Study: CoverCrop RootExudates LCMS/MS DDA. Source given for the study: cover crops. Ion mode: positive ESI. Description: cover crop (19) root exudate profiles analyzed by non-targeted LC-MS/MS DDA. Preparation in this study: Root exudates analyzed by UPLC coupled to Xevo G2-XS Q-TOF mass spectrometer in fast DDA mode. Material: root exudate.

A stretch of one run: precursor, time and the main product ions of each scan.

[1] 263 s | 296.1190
Ion m/z	rel_int
133.0705	204
140.0766	313
146.0680	200
155.0595	222
155.0879	162
158.1176	200
191.0446	155
192.0991	386
193.0080	177
196.0838	381
197.0407	999
197.0569	298
201.0582	204
214.0832	338
214.0909	385
237.0021	236
251.0427	185
251.1467	287
278.1372	158
278.2208	253
279.1612	211
281.1072	166

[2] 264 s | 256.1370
Ion m/z	rel_int
157.0926	22
157.1002	23
158.1031	20
171.1061	28
175.0856	37
184.1142	281
185.1140	44
198.1286	568
199.1351	999
200.1419	130
227.0831	26

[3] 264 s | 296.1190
Ion m/z	rel_int
81.0689	316
83.0916	547
112.1090	496
117.1010	460
121.0627	309
140.9272	309
152.1022	417
192.1080	511
193.0119	410
195.1180	424
196.0785	582
197.0473	999
197.0768	360
198.0380	338
214.0846	999
215.0821	755
222.0700	367
234.1059	835
250.1431	554
251.0827	331
260.1902	367
264.1197	316

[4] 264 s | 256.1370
Ion m/z	rel_int
157.0915	25
171.1107	23
175.0844	43
184.1132	268
185.1161	25
198.1291	597
199.1352	999
200.1391	71

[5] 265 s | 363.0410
Ion m/z	rel_int
100.1140	445
109.0632	300
121.0287	354
121.0714	309
123.0868	336
149.0610	372
164.1068	436
180.1429	345
192.1445	609
196.0241	336
217.0583	999
217.0938	418
226.0512	500
247.0574	675
256.2060	391
263.1427	391
265.0767	314
276.0188	318
281.2094	354
303.1090	345
335.0696	336
348.0895	318

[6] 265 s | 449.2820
Ion m/z	rel_int
114.0894	111
121.0959	114
152.0433	129
167.0740	193
179.0401	123
194.1561	187
249.1248	159
258.0406	111
273.1332	117
287.0182	120
302.1024	166
302.1185	148
305.0271	247
322.1670	123
348.1768	190
366.1784	190
368.0625	123
373.1895	111
390.0771	138
391.1961	999
392.1878	114
392.2061	123

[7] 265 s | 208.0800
Ion m/z	rel_int
84.9600	999
115.0633	54
117.0596	55
118.0675	70
119.0701	35
126.0566	33
128.0484	72
150.0541	28
152.0627	144
160.0195	31
162.0351	79
164.0657	50
165.0672	133
165.0744	169
166.0756	79
191.0783	85
192.0848	115
193.0886	458
194.0958	69

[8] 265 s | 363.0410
Ion m/z	rel_int
98.0935	365
171.0049	271
188.0663	325
190.9951	349
207.0734	333
215.0212	317
217.0625	333
218.0433	476
220.0972	365
220.1292	365
222.0568	809
247.0618	999
249.1130	690
253.0978	333
288.0353	277
289.1090	388
300.8198	286
305.1640	376
307.1776	420
315.1081	365
345.0633	571
345.1152	325

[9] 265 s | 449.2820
Ion m/z	rel_int
145.0315	87
149.0277	122
179.0641	77
179.1162	102
181.0475	270
220.1167	79
222.9616	81
226.0863	92
237.0750	104
258.0574	161
271.0478	199
317.1277	100
341.0714	102
358.1248	122
387.1740	128
391.1961	999
402.1120	79
405.1707	197
408.1484	124
414.1135	128
431.2448	102
432.1807	90

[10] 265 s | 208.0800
Ion m/z	rel_int
84.9597	999
104.0666	56
117.0564	111
118.0652	104
120.0852	39
126.0520	31
128.0462	33
152.0623	166
161.0247	45
162.0395	81
163.1131	35
165.0710	183
166.0776	64
167.0781	45
178.1265	68
180.0811	40
191.0747	92
192.0818	207
193.0903	732
194.0854	69
206.0977	43
206.1068	46

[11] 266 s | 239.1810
Ion m/z	rel_int
55.0539	44
75.0580	98
81.0710	40
83.0879	268
86.0943	42
99.0558	86
100.1136	601
109.9792	67
110.0966	68
112.1112	999
113.1162	113
116.0509	59
119.0939	35
121.1046	67
140.1050	37
144.0460	165
157.1336	815
175.1408	41
176.1160	45
183.1565	58
198.0983	144
211.0915	62

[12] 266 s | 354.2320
Ion m/z	rel_int
83.0886	59
112.1120	999
113.1153	44
126.0892	28
133.0256	40
137.1349	27
139.0763	32
160.0722	27
162.0323	26
162.0406	101
181.1158	31
202.1288	39
216.1575	36
225.1498	58
227.0551	63
238.1591	37
244.2234	37
255.1493	91
271.1450	37
273.0961	32
313.1104	29
337.2297	70

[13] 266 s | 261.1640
Ion m/z	rel_int
81.0367	33
83.0507	33
97.0395	999
121.1131	29
131.0612	36
131.0858	36
132.0772	71
132.0834	50
136.0920	57
137.1009	29
139.0064	195
139.0128	73
162.1030	47
170.0341	30
179.1127	165
179.1228	273
179.1361	35
188.1409	66
188.1527	86
189.1540	92
204.0307	39
226.1512	48

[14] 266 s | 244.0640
Ion m/z	rel_int
83.0536	117
85.0310	82
98.0572	155
99.0504	222
100.1087	117
109.0284	190
109.0459	184
117.0448	216
118.0432	117
130.0730	117
139.0029	85
144.0536	999
144.0642	152
145.0191	134
153.0288	143
162.0611	300
162.0667	660
172.0858	166
173.0949	283
179.0973	96
199.0680	143
226.1027	120

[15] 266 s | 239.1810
Ion m/z	rel_int
75.0548	67
83.0855	323
91.0592	54
100.1120	566
100.1205	108
101.1149	41
101.1249	66
112.0454	61
112.1121	999
112.1174	378
113.1218	44
135.0838	37
139.1273	52
140.1070	53
157.1316	395
159.0904	66
160.0899	61
165.0832	59
174.0877	87
202.1642	44
221.1687	54
223.0774	52

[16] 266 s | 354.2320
Ion m/z	rel_int
83.0865	61
112.1124	999
112.1207	235
113.1183	71
153.0276	32
156.1015	41
162.0357	29
162.0920	30
194.1612	58
205.0728	30
209.0424	29
228.1516	44
230.1336	38
245.0634	35
247.1380	34
249.0819	33
255.1542	102
255.1622	31
258.0417	59
310.0700	42
338.2296	31
340.0699	32

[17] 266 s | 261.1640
Ion m/z	rel_int
79.0553	93
95.0185	134
97.0416	999
121.0408	136
132.0786	151
132.0834	297
132.0930	88
133.0800	130
138.0558	89
139.0019	118
139.0112	173
162.0633	104
162.1038	91
164.0605	116
179.1290	420
188.1463	377
189.1512	266
190.0092	116
201.1604	108
202.1585	98
203.0771	140
205.1093	89

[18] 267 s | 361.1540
Ion m/z	rel_int
223.1302	23
245.1342	29
261.0680	22
279.1134	23
289.1586	25
303.1344	29
303.1787	999
304.1822	115
311.1142	22
357.3380	28

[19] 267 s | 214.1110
Ion m/z	rel_int
83.0807	55
83.0861	182
86.0602	819
93.0339	329
96.0515	50
97.0285	258
97.0329	81
100.1158	83
102.0387	50
114.0544	274
114.0638	236
114.0973	87
121.0293	999
130.0421	60
131.0620	48
159.0862	53
168.1387	115
172.0772	53
186.0177	51
196.2123	59
198.0542	101
199.1161	60

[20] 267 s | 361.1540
Ion m/z	rel_int
127.0846	26
133.0774	39
191.0007	22
235.1446	29
245.1338	38
262.1382	36
262.1497	26
262.1588	33
280.1533	29
303.1772	999
304.1807	74
304.1900	27

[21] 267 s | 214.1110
Ion m/z	rel_int
69.0371	260
83.0855	225
86.0598	999
93.0286	158
93.0366	176
96.0433	102
97.0297	102
97.0372	188
100.1143	107
110.0785	72
114.0475	69
114.0567	379
116.0597	160
120.0112	82
121.0239	227
121.0299	329
131.0576	201
131.9263	74
133.0811	80
158.1065	102
168.1453	282
174.0494	76

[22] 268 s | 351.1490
Ion m/z	rel_int
93.0343	144
112.1202	205
189.0500	95
193.0482	117
207.1186	132
214.1103	112
221.1367	122
235.0878	188
240.0660	129
269.1252	102
270.0055	117
270.1034	110
293.1367	339
294.1366	136
306.1881	136
307.1729	114
311.1747	522
311.1896	999
333.1697	294
333.2603	149
334.0995	271
334.1776	189

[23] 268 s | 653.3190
Ion m/z	rel_int
158.0880	815
194.1182	507
199.0535	830
205.1044	553
293.1617	461
305.0040	645
321.1349	815
333.1434	523
419.0968	691
432.0795	415
445.2592	446
499.6627	415
519.1684	430
522.2413	507
529.2028	415
562.7256	630
562.9160	446
574.1316	415
600.0601	461
600.6982	891
605.7655	430
627.0096	999

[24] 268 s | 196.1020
Ion m/z	rel_int
72.9393	185
86.0608	999
92.0603	71
92.9659	139
94.0707	90
97.0294	185
97.0626	76
106.0594	71
110.0620	71
113.9743	98
114.0562	332
114.0906	103
115.0610	68
135.0906	199
139.0077	169
154.0762	81
154.8736	147
167.0833	175
167.0912	103
168.0813	65
168.1333	82
169.0770	65

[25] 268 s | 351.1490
Ion m/z	rel_int
100.1192	81
107.0896	91
148.0318	94
162.0794	92
165.1087	112
178.0449	87
192.0145	66
192.0613	71
236.0652	73
238.1581	66
249.1552	75
253.1366	84
265.1642	160
293.1415	182
307.1495	115
311.1825	999
311.1975	255
333.1506	93
333.1689	397
334.0822	63
334.1772	112
351.1487	127

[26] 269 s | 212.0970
Ion m/z	rel_int
83.0836	206
83.0897	302
84.0439	823
84.0493	410
88.9520	280
88.9607	74
105.0324	83
112.0403	999
112.1175	102
130.0503	768
130.1205	120
134.9897	179
156.0766	74
157.1017	74
179.0608	77
183.1025	120
184.0841	92
184.1045	95
198.1260	83
201.0508	86
201.0655	86
212.0938	174

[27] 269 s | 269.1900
Ion m/z	rel_int
57.0367	69
83.0850	81
88.0383	148
100.1078	63
100.1134	126
112.1120	999
112.1175	382
113.1235	119
124.0350	72
137.0509	59
158.1133	194
158.1247	120
158.1297	62
160.0901	265
165.1008	100
170.1172	381
171.0514	95
187.1410	181
187.1488	300
211.1550	67
242.1577	67
254.0639	73

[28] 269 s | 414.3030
Ion m/z	rel_int
100.1122	955
100.1188	253
109.0717	316
114.0941	319
167.0428	316
196.1678	249
212.2250	280
213.1908	341
213.2003	272
214.1938	182
230.2285	543
235.1521	236
281.9713	187
282.2623	240
283.9927	485
286.1441	187
316.0675	209
331.1642	262
378.3171	338
380.0456	187
396.3177	999
396.3372	312

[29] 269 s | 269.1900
Ion m/z	rel_int
79.0622	40
81.0710	41
83.0868	101
95.0249	48
96.0881	56
100.1067	39
100.1167	100
105.0726	124
111.0819	72
112.1142	999
113.1100	59
135.0791	45
141.0689	58
142.1223	54
144.0510	91
158.1197	285
158.1300	58
159.1194	50
160.0837	86
170.1214	291
187.1447	318
243.0392	41

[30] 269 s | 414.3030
Ion m/z	rel_int
100.1109	579
114.0892	936
190.1023	400
196.1667	408
196.1781	374
213.1532	664
213.1978	417
230.2216	366
234.9765	485
239.9781	374
265.2391	374
331.0966	528
332.1315	613
344.1299	544
357.0545	366
361.0419	544
378.3060	999
388.1983	374
396.1086	485
396.3333	502
397.0740	740
414.3088	672
